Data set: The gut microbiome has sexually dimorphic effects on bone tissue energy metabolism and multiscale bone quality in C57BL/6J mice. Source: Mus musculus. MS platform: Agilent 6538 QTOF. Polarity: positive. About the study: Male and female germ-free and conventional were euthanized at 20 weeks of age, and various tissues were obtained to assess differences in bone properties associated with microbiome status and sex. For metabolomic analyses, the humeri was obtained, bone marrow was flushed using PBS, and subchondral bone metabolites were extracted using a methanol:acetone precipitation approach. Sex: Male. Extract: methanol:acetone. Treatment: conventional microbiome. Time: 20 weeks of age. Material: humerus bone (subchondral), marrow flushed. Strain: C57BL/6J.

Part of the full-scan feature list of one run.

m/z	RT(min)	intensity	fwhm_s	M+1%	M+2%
301.134	14.03	1.4e3	7	-	-
289.119	14.03	1.2e3	20	-	-
212.140	14.03	1.1e3	8	-	-
126.997	14.06	1.5e3	45	-	-
109.073	14.06	1.3e3	42	-	-
138.994	14.08	1.5e3	60	-	-
104.104	14.08	1.3e3	15	-	-
250.174	14.08	1.1e3	7	-	-
128.960	14.10	1.0e3	16	-	-
226.152	14.12	9.7e2	16	-	-
126.961	14.15	2.0e3	14	-	-
285.276	14.15	2.0e3	25	-	-
102.123	14.15	1.6e3	18	-	-
295.188	14.15	1.2e3	44	-	-
120.968	14.17	2.7e3	8	-	-
134.940	14.17	1.6e3	49	-	-
124.959	14.19	3.2e3	14	-	-
285.271	14.19	2.6e3	22	-	-
381.291	14.19	1.2e3	35	-	-
289.119	14.19	9.1e2	10	-	-
108.077	14.21	2.9e3	105	-	-
193.972	14.26	1.1e3	19	-	-
158.946	14.26	1.1e3	16	-	-
118.907	14.28	1.6e3	11	-	-
102.951	14.30	1.8e3	31	-	-
126.957	14.30	1.5e3	14	-	-
297.164	14.30	1.5e3	23	-	-
217.097	14.33	3.8e3	30	-	-
212.140	14.33	1.3e3	15	-	-
256.902	14.35	1.0e3	25	-	-
110.056	14.35	1.0e3	12	-	-
109.987	14.35	9.7e2	10	-	-
142.945	14.37	1.2e3	23	-	-
109.099	14.37	1.1e3	10	-	-
128.948	14.40	1.9e3	22	-	-
102.127	14.42	1.6e3	23	-	-
425.210	14.42	9.9e2	18	-	-
141.953	14.44	2.1e3	44	-	-
305.154	14.44	1.7e3	25	-	-
226.901	14.44	1.6e3	18	-	-
166.128	14.46	1.4e3	14	-	-
215.083	14.46	1.3e3	23	-	-
240.953	14.46	1.0e3	19	-	-
116.973	14.46	8.0e2	10	-	-
137.102	14.49	2.5e3	14	-	-
114.955	14.49	1.7e3	8	-	-
160.176	14.51	1.4e3	65	-	-
201.883	14.51	1.1e3	14	-	-
110.941	14.53	2.1e3	35	-	-
132.063	14.53	1.7e3	49	-	-
117.931	14.53	1.3e3	15	-	-
161.977	14.53	1.1e3	18	-	-
121.086	14.53	1.0e3	26	-	-
158.972	14.55	1.5e3	42	-	-
205.900	14.58	1.5e3	11	-	-
111.943	14.58	1.4e3	11	-	-
1243.959	14.58	1.1e3	97	-	-
217.097	14.60	4.2e3	5	-	-
108.961	14.60	2.2e3	8	-	-
148.110	14.67	1.4e3	30	-	-
135.001	14.67	1.2e3	12	-	-
297.164	14.67	1.2e3	18	-	-
123.135	14.69	1.3e3	154	-	-
295.188	14.69	1.2e3	40	-	-
162.916	14.71	1.7e3	64	-	-
220.932	14.71	1.5e3	22	-	-
226.901	14.71	1.4e3	18	-	-
124.152	14.71	1.4e3	12	-	-
110.945	14.74	1.3e3	14	-	-
212.140	14.76	1.4e3	37	-	-
269.129	14.76	1.2e3	10	-	-
217.097	14.78	4.2e3	14	-	-
110.056	14.80	1.4e3	11	-	-
174.148	14.83	2.1e3	11	-	-
100.074	14.83	1.5e3	23	-	-
106.047	14.83	1.3e3	75	-	-
305.154	14.85	1.5e3	19	-	-
105.940	14.85	1.4e3	18	-	-
245.095	14.85	1.4e3	52	-	-
164.992	14.85	1.2e3	19	-	-
353.256	14.87	1.4e3	11	-	-
132.899	14.87	1.3e3	46	-	-
116.973	14.87	1.0e3	20	-	-
114.088	14.87	1.0e3	23	-	-
109.987	14.87	9.3e2	54	-	-
123.966	14.90	2.2e3	14	-	-
161.977	14.90	1.7e3	63	-	-
130.155	14.90	1.6e3	27	-	-
126.997	14.90	1.2e3	25	-	-
239.234	14.90	1.2e3	18	-	-
133.924	14.99	1.8e3	60	-	-
124.152	14.99	1.1e3	11	-	-
148.105	15.01	1.0e3	11	-	-
305.148	15.03	1.3e3	8	-	-
205.905	15.05	1.7e3	42	-	-
226.173	15.05	9.3e2	10	-	-
214.136	15.08	1.6e3	59	-	-
288.918	15.08	1.5e3	52	-	-
104.104	15.08	1.1e3	11	-	-
175.915	15.08	9.5e2	11	-	-
